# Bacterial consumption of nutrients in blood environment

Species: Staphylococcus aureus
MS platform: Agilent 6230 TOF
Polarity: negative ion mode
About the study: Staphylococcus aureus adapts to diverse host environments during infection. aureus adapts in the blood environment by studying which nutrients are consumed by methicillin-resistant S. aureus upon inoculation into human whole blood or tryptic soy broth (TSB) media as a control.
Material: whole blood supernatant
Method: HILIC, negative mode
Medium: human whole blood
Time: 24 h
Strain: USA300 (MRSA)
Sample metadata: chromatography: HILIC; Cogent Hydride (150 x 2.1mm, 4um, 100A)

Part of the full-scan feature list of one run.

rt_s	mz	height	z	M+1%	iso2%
42	271.983	7.6e4	-	-	-
42	307.049	6.8e4	1	19	-
42	887.491	3.9e4	1	69	-
43	504.172	6.1e5	1	29	28
43	203.000	6.0e5	1	10	-
43	362.966	1.6e5	1	21	-
43	490.156	1.5e5	1	27	19
43	204.984	1.4e5	-	-	-
43	647.339	9.4e4	1	51	17
43	520.167	9.1e4	1	38	31
43	217.014	7.7e4	-	-	-
43	452.060	5.8e4	1	31	-
43	273.006	4.8e4	-	-	-
44	187.005	1.7e7	1	10	7
44	172.990	1.4e6	1	8	5
44	212.000	3.8e5	-	-	-
44	245.047	2.2e5	-	-	-
44	397.002	2.1e5	1	18	-
44	392.046	1.4e5	1	21	15
44	199.005	1.4e5	1	11	-
44	244.906	1.3e5	1	9	99
44	220.942	9.3e4	1	11	64
44	213.014	6.9e4	-	-	-
44	367.157	5.7e4	1	22	-
44	412.979	5.3e4	1	21	21
44	498.099	5.1e4	1	31	18
44	107.049	4.7e4	-	-	-
44	315.126	4.7e4	1	21	-
44	455.245	4.2e4	1	30	-
44	265.146	4.2e4	1	15	-
44	503.282	3.6e4	-	-	-
45	1108.008	4.7e5	1	29	13
45	375.020	1.9e5	1	18	12
45	230.012	1.3e5	-	-	-
45	369.171	8.0e4	1	23	-
45	266.962	4.7e4	-	-	-
45	421.999	4.3e4	1	38	-
45	472.999	4.2e4	-	-	-
45	1093.992	4.0e4	1	29	13
46	512.267	9.8e4	1	32	10
46	510.252	4.6e4	1	37	-
46	529.167	3.5e4	1	35	-
46	364.964	3.4e4	-	-	-
47	178.841	6.5e4	1	12	97
48	341.033	3.4e4	-	-	-
50	396.083	2.2e5	1	20	107
50	473.281	8.7e4	-	-	-
50	290.911	4.9e4	-	-	-
50	287.703	4.7e4	-	-	-
50	288.913	4.6e4	-	-	-
50	224.761	4.1e4	-	-	-
50	141.915	3.9e4	-	-	-
51	285.706	5.1e4	-	-	-
51	153.017	5.0e4	1	9	-
51	252.734	3.5e4	-	-	-
52	485.281	9.1e4	1	31	7
53	260.054	2.3e5	1	15	-
53	289.993	1.9e5	1	11	45
53	254.879	1.3e5	-	-	-
53	999.920	1.2e5	1	21	105
53	256.876	1.2e5	-	-	-
53	241.756	1.1e5	-	-	-
53	287.995	1.0e5	1	13	-
53	539.252	8.7e4	1	37	109
53	222.764	5.2e4	-	-	-
53	250.737	4.6e4	-	-	-
53	252.883	3.7e4	-	-	-
53	182.823	3.7e4	-	-	-
54	178.898	2.8e5	-	-	-
54	176.900	2.8e5	-	-	-
54	243.754	7.0e4	-	-	-
54	239.759	5.7e4	-	-	-
54	495.303	5.5e4	1	38	-
55	982.990	1.7e5	1	22	-
56	161.984	2.9e5	1	6	-
56	206.787	6.9e4	-	-	-
57	675.412	4.6e5	1	39	65
57	619.352	3.0e5	1	36	71
57	673.400	3.0e5	1	42	-
57	527.266	2.1e5	1	35	-
57	529.277	1.8e5	1	32	-
57	655.388	1.4e5	1	40	-
57	525.257	1.3e5	1	31	-
57	573.308	1.2e5	1	33	-
57	601.340	1.2e5	1	32	-
57	549.300	1.2e5	1	32	-
57	599.325	1.2e5	1	38	-
57	529.356	1.2e5	1	33	-
57	657.399	1.2e5	1	42	-
57	575.320	1.1e5	-	-	-
57	671.387	1.1e5	1	39	-
57	531.286	9.6e4	1	30	-
57	647.384	8.6e4	1	43	-
57	649.394	8.5e4	1	38	-
57	603.348	8.5e4	1	34	-
57	589.443	7.6e4	1	38	-
57	611.440	7.4e4	-	-	-
57	627.353	5.0e4	-	-	-
57	474.288	4.9e4	-	-	-
57	651.413	4.9e4	-	-	-
